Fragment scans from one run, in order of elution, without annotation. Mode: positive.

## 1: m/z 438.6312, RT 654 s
186.2164 0.923
226.9549 0.961
226.9879 0.923
275.1185 0.981
287.1374 1.000
304.9679 0.904
315.1874 0.923
342.1259 0.981
371.1764 0.904
373.1685 0.904

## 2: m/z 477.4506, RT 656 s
167.0419 0.478
226.9548 1.000
242.2800 0.656
359.1998 0.489
409.9540 0.567
441.2940 0.711
459.3285 0.567
474.8078 0.611
475.3078 0.556
475.8271 0.578

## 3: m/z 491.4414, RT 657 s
256.2559 0.460
270.3077 0.372
284.9898 0.434
318.7964 0.363
353.9244 0.372
447.2174 0.381
455.3111 0.425
488.3566 0.540
488.8345 0.504
489.3273 1.000

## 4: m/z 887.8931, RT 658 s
226.9489 0.477
265.9609 0.137
345.0165 0.198
362.9258 0.137
430.9172 0.129
441.2912 0.155
454.0256 0.126
455.3127 1.000
456.3114 0.166
722.7992 0.120

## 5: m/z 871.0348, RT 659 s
226.9507 0.276
362.9243 0.121
430.9088 0.139
438.4974 0.273
439.5057 0.151
441.2976 1.000
442.2999 0.215
455.3109 0.740
456.3143 0.363
566.8835 0.173

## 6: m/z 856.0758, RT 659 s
226.9497 0.265
263.0815 0.075
293.0228 0.085
438.5022 0.278
439.5054 0.115
441.1747 0.095
441.2978 1.000
442.2971 0.372
443.3033 0.127
853.5995 0.092

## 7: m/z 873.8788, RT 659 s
226.9521 0.474
265.9630 0.255
329.1699 0.117
438.5037 0.282
439.5034 0.207
441.2977 1.000
442.3001 0.428
455.3120 0.980
456.3141 0.408
702.8599 0.110

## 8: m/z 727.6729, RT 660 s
226.9471 0.881
252.8753 1.000
311.2556 0.477
320.8679 0.761
407.2474 0.550
442.3214 0.468
592.8199 0.449
657.3597 0.853
685.4423 0.587
686.4538 0.596

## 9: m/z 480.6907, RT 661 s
226.2600 0.108
256.2960 0.230
257.3053 0.104
270.3067 0.102
276.1854 0.108
433.3281 0.198
436.3329 0.104
441.2971 1.000
442.3022 0.261
478.2913 0.144

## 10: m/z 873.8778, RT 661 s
226.9512 0.230
362.9256 0.228
430.9104 0.106
438.5026 0.177
441.2975 1.000
442.3026 0.588
455.3116 0.820
456.3133 0.164
469.9236 0.101
634.8708 0.092

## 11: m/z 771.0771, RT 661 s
226.9507 1.000
362.9254 0.203
401.9487 0.121
430.9122 0.211
465.9576 0.106
498.8939 0.446
566.8831 0.119
634.8699 0.321
702.8654 0.239
767.5370 0.159

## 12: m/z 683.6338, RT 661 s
226.9529 1.000
243.9449 0.352
252.8850 0.324
263.1223 0.410
371.3833 0.324
379.9287 0.453
407.2032 0.338
430.9167 0.475
618.7468 0.331
635.3071 0.432

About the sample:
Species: Cyanobacteria
Instrument: maXis
Preparation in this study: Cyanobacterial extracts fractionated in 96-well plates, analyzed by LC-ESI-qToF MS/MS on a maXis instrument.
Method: LC-ESI-qToF MS/MS, maXis
Title: Cyanobacteria
MassIVE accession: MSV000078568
